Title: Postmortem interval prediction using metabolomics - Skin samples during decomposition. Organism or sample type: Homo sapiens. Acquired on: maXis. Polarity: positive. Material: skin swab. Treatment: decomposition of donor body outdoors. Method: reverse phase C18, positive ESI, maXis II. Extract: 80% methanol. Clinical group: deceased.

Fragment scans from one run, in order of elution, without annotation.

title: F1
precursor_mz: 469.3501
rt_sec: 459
masses: [95.0660,109.0984,111.0787,141.0792,153.1225,171.1342,175.0840,187.0408,187.0928,195.1365,201.1454,213.1102,223.1442,251.2415,277.2186,279.2289,280.2305,293.1972,295.2301,308.2606,309.2071,311.2321,407.3604,449.4002,451.3456,453.3312,454.3337,467.3454]
heights: [361,355,372,446,333,378,542,389,429,355,367,705,327,378,474,666,378,999,469,395,372,378,469,344,401,361,339,469]

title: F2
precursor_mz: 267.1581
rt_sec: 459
masses: [91.0523,95.0909,110.1030,113.1319,125.0575,154.0587,163.1193,165.0855,192.1819,197.1084,197.1174,209.1077,248.2503,249.1434,249.9217,250.0044,250.2167,251.1796,255.0252,264.9594]
heights: [127,194,130,227,205,157,175,101,183,82,138,567,145,999,82,45,134,250,235,142]

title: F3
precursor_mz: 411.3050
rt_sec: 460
masses: [93.0626,109.1053,123.0798,127.1036,128.1204,148.0554,153.1090,163.1409,175.1147,175.1423,187.1205,205.1968,220.1827,223.1228,223.1635,259.1984,269.1601,279.2341,281.2621,325.2687,338.0367,357.2542,372.3010,393.3056,393.3401,395.2295,409.2796,411.3100]
heights: [130,147,96,111,98,96,113,106,145,117,117,168,106,117,113,164,136,132,98,121,111,119,115,160,134,202,224,999]

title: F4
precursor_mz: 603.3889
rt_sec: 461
masses: [109.0982,179.0641,189.1098,205.0880,205.1181,207.1008,227.1376,247.1298,248.1342,249.1495,289.1381,291.1222,292.1224,293.1196,302.1823,306.1355,307.1083,307.1451,308.1537,321.1330,338.1389,339.1415,600.4510,601.2728,601.3105,601.3588,601.4254,603.3892]
heights: [78,87,88,289,63,422,79,999,171,174,172,500,170,72,75,64,75,267,131,132,211,90,63,84,141,116,189,628]

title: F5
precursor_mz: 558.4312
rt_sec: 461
masses: [191.1337,205.1225,207.1376,209.1092,209.1533,210.1544,227.1628,228.1680,298.1375,556.4062]
heights: [51,72,35,31,348,67,999,155,53,31]

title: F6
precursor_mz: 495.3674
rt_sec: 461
masses: [95.0424,97.0497,109.1010,111.1184,129.0560,160.0998,168.0714,175.0890,180.1441,181.0798,195.1066,211.1217,213.1465,235.1250,263.2368,277.2153,293.2127,298.2777,303.8530,321.1939,336.3167,337.2170,345.2384,433.3552,475.3236,477.3676,479.2991,493.3368]
heights: [304,263,174,200,174,193,212,181,361,181,197,193,663,178,184,279,479,469,184,225,219,178,212,187,206,352,257,999]

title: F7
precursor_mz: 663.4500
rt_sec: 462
masses: [135.1196,195.0927,209.1185,223.0935,265.1186,265.1405,273.1780,277.2305,279.2357,293.2113,307.1840,335.2201,337.1090,349.2019,351.1879,353.2567,365.1282,365.1881,367.2062,381.1925,409.2380,445.3316,645.4705,646.4999,647.4462,660.4017,660.4661,661.4349]
heights: [210,265,176,157,157,232,267,194,167,273,424,159,275,264,184,151,143,197,299,245,149,175,153,179,186,176,168,999]

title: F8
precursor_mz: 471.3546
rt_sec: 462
masses: [109.0855,111.1225,121.0917,122.0870,143.1097,153.1297,187.1432,193.0838,204.1435,205.0049,209.1387,211.1087,217.1098,233.0977,237.1548,279.2320,288.2335,293.2078,299.2322,299.2535,303.2236,339.2860,391.3560,423.3199,435.2354,439.3542,469.3541,471.3561]
heights: [288,492,263,258,253,268,317,551,268,317,263,322,253,253,288,556,273,283,258,312,263,288,268,297,414,560,575,999]

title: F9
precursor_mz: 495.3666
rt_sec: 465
masses: [95.0903,111.0779,129.0947,139.0753,157.0801,173.1242,175.0944,177.1240,180.1384,189.1127,195.1459,207.1083,213.1125,213.1480,214.1472,215.1335,231.2099,277.2198,278.2134,293.2120,294.2132,295.1862,295.2219,335.1857,377.2645,492.3340,493.3586,495.3675]
heights: [83,56,83,52,62,50,92,80,68,120,90,64,86,168,52,81,53,74,52,68,50,71,60,56,76,54,251,999]

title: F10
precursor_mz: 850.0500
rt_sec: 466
masses: [191.1055,208.1409,213.1309,227.1336,248.8562,307.1864,320.1564,323.2521,324.9273,407.3701,471.9569,519.3414,534.3887,535.3424,563.9611,675.9914,746.4183,750.5266,807.8852,808.0070,808.9972,846.6271,847.5109,847.5778,848.3974,848.5123,848.5465,850.0561]
heights: [63,64,65,78,71,69,84,77,65,68,78,117,64,78,97,77,90,65,168,999,127,107,183,108,71,155,160,424]

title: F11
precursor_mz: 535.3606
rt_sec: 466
masses: [121.0603,139.1085,153.1258,161.0917,164.1199,179.1045,207.0834,219.1025,223.0730,239.1199,241.1443,241.1803,249.1568,251.1214,253.1085,257.1763,269.2156,270.1052,298.1446,326.2346,365.2532,368.2313,461.3757,518.3776,532.3741,533.3383,533.3735,535.3588]
heights: [206,153,160,155,166,405,153,157,310,197,153,197,150,349,143,204,185,146,166,143,143,153,153,166,243,999,927,647]

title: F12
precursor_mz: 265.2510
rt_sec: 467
masses: [91.0355,95.0740,97.0565,107.0667,109.0793,111.1115,135.0916,135.1214,149.1208,163.1057,163.1493,163.1717,167.1844,175.1129,177.1662,191.1617,247.2180,247.2460,248.8342,249.1479,249.2509,265.2472]
heights: [157,89,103,108,135,153,116,399,123,160,57,155,98,128,197,32,84,371,47,116,123,999]

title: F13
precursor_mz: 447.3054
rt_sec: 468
masses: [93.0677,123.0855,123.1198,137.1020,167.0675,169.0890,175.1000,194.0753,198.1110,225.1595,231.1390,255.1789,269.1884,303.1618,303.2240,304.2338,320.2495,375.3252,410.3329,427.3093,427.3522,428.2931,428.3657,444.3355,445.2323,445.3179,445.3549,447.3033]
heights: [53,65,85,51,69,62,53,58,52,63,71,70,56,87,999,232,58,56,71,68,105,50,58,56,171,87,130,333]

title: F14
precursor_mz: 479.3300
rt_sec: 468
masses: [97.0704,99.0408,114.0542,125.0987,149.0542,163.0980,165.1327,170.1409,180.0710,187.0933,189.1153,195.1022,196.1005,212.2175,217.1051,225.1127,277.2252,302.1344,303.1977,376.3594,437.2991,462.3757,463.3711,464.3738,476.3234,477.3139,477.3487,479.3311]
heights: [69,113,68,97,98,79,64,80,81,67,70,79,103,68,87,73,64,86,68,69,72,76,65,69,80,179,155,999]

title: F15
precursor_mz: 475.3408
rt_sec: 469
masses: [95.0788,105.0717,155.1000,179.1815,195.0991,200.1120,205.1978,217.1230,217.1413,254.1654,289.2226,304.1703,304.2344,313.2704,314.2523,319.2196,323.2696,331.2819,353.2649,430.1778,443.3759,455.3820,456.3603,459.3495,473.2718,473.3138,473.3578,475.3459]
heights: [208,190,214,223,803,205,190,325,609,185,179,176,170,621,390,237,170,176,173,202,223,586,258,229,173,229,281,999]

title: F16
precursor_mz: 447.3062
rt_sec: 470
masses: [167.0640,275.1978,303.2289,304.2269,305.2291,445.2360,445.3386]
heights: [65,42,999,173,30,58,44]

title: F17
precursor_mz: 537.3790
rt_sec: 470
masses: [124.0512,179.0698,193.0299,193.0867,195.1697,207.1078,208.1750,221.1241,223.0938,239.1842,247.2330,249.1209,256.1958,257.2035,270.1064,271.1144,294.2989,312.2256,387.2621,395.3248,407.3205,517.3840,520.3702,534.3797,535.3175,535.3591,535.4020,537.3742]
heights: [170,115,103,119,83,83,111,111,286,95,91,135,119,124,358,99,103,85,86,89,88,95,92,141,312,446,178,999]

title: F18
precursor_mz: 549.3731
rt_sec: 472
masses: [95.0851,105.0716,123.1201,131.0865,167.1112,173.1051,195.1594,207.1376,211.0948,236.1681,239.1288,239.1827,267.1227,267.2095,268.1211,277.2154,279.2334,293.2131,294.2183,296.1903,305.1961,333.2455,337.1057,339.2603,459.3254,531.3961,547.3593,549.3670]
heights: [57,33,37,34,31,39,47,45,39,31,33,32,53,47,49,31,31,32,47,34,35,31,40,44,45,46,205,999]

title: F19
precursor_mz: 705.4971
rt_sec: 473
masses: [105.0687,154.0498,221.1148,241.0909,251.0984,307.1457,337.1075,338.1194,347.1800,360.2375,365.1381,391.1860,405.2263,407.2024,427.3727,435.1870,435.2455,463.2724,477.2612,535.3107,540.4347,546.4540,549.3394,589.3716,702.4705,702.5233,703.4689,703.5563]
heights: [239,191,213,210,204,379,299,232,239,197,560,270,188,210,194,226,280,331,210,197,277,188,188,236,290,261,999,270]

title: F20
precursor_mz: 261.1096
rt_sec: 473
masses: [85.9461,261.1094]
heights: [117,999]

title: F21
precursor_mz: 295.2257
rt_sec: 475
masses: [105.0714,109.1033,119.0818,125.0996,131.0856,133.1075,135.1167,140.0792,149.1378,165.0906,166.1626,175.1091,177.1185,181.1414,183.1345,185.1287,193.1663,196.1336,238.1831,249.2245,251.1979,257.1830,259.1940,277.2187,279.2366,293.1645,293.1926,293.2217]
heights: [277,216,223,212,201,180,198,187,244,187,169,172,212,187,183,183,172,270,244,237,273,172,234,999,621,212,223,485]

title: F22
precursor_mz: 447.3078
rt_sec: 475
masses: [99.0784,109.1004,146.1062,151.1359,167.0708,168.1074,183.1480,191.1086,202.9788,203.1772,207.1868,216.0334,223.1064,251.1834,273.2214,293.2776,297.2798,303.2271,304.2291,309.3148,316.0920,337.2753,427.1873,444.3268,445.1579,445.2214,445.3056,445.3428]
heights: [194,147,230,135,374,218,176,197,132,144,170,138,153,144,153,129,132,999,275,155,218,176,185,155,227,446,161,434]

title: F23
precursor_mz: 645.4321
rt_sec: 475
masses: [183.1367,195.1050,207.0900,208.1016,209.0666,221.1137,279.1618,289.1738,290.1616,291.1905,295.2251,307.1565,319.2166,321.2068,333.2003,334.2036,335.1834,335.2157,348.1929,349.1975,351.2153,365.2421,401.3158,607.4862,642.4314,643.3787,643.4489,643.4877]
heights: [140,186,265,144,144,173,156,171,138,999,151,204,171,208,815,144,445,289,145,195,406,221,151,189,180,197,811,971]

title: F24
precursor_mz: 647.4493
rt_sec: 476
masses: [117.0918,195.0823,207.0986,249.1404,291.1649,291.1927,293.2154,307.1480,319.2349,321.2603,333.2029,334.2157,335.1776,335.2325,337.1018,349.1907,351.1728,351.2176,352.2164,382.1949,629.4441,629.4945,630.4788,631.4930,644.5016,645.3707,645.4402,647.4476]
heights: [116,115,360,197,106,441,161,194,110,113,514,136,176,133,177,148,142,296,139,203,120,184,130,143,127,190,585,999]

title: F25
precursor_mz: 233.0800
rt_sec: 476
masses: [233.0474,233.0793,233.1146,233.1529,233.2292]
heights: [247,999,90,112,106]

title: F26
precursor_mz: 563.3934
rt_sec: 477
masses: [99.1022,121.0889,163.0538,165.0882,170.1166,181.1637,185.0845,189.1038,207.1355,230.0861,249.2112,251.0969,251.1275,267.1161,267.1543,281.1116,283.1488,298.0730,298.1376,307.1847,349.2878,365.3217,416.2890,439.2990,548.5145,561.3881,561.4257,563.3904]
heights: [142,105,135,107,104,102,120,100,909,100,129,189,328,270,261,119,186,109,999,127,112,104,109,102,130,323,300,638]

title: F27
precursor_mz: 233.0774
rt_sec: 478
masses: [146.0818,233.0793]
heights: [123,999]

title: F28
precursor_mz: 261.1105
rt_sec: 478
masses: [259.7403,261.1082,261.1883,261.2520]
heights: [29,999,113,29]

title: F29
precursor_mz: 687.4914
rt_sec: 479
masses: [171.1162,186.1193,223.0961,248.1050,257.0478,279.2312,305.0556,306.1520,307.1771,313.2488,331.1911,332.2019,333.1898,333.2776,340.3032,347.2401,353.2666,375.1766,389.1982,391.2124,392.1402,392.2651,570.3717,673.4536,684.4680,685.3278,685.4460,685.5311]
heights: [291,287,256,248,260,252,256,248,267,315,999,323,303,307,252,283,267,590,386,378,264,291,248,275,248,287,877,555]

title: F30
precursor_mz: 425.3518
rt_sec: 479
masses: [93.0615,109.1054,111.0310,119.0819,126.0500,143.0771,148.0872,152.0842,171.1011,172.1109,196.1274,197.1400,199.1003,203.1730,207.1954,251.1603,269.2227,279.2335,291.1882,301.2396,324.2294,343.2790,361.3409,405.3543,409.3439,420.3152,423.3269,423.3727]
heights: [592,477,468,442,451,725,672,654,583,442,433,672,433,999,610,628,451,786,442,513,610,504,451,574,548,840,857,822]
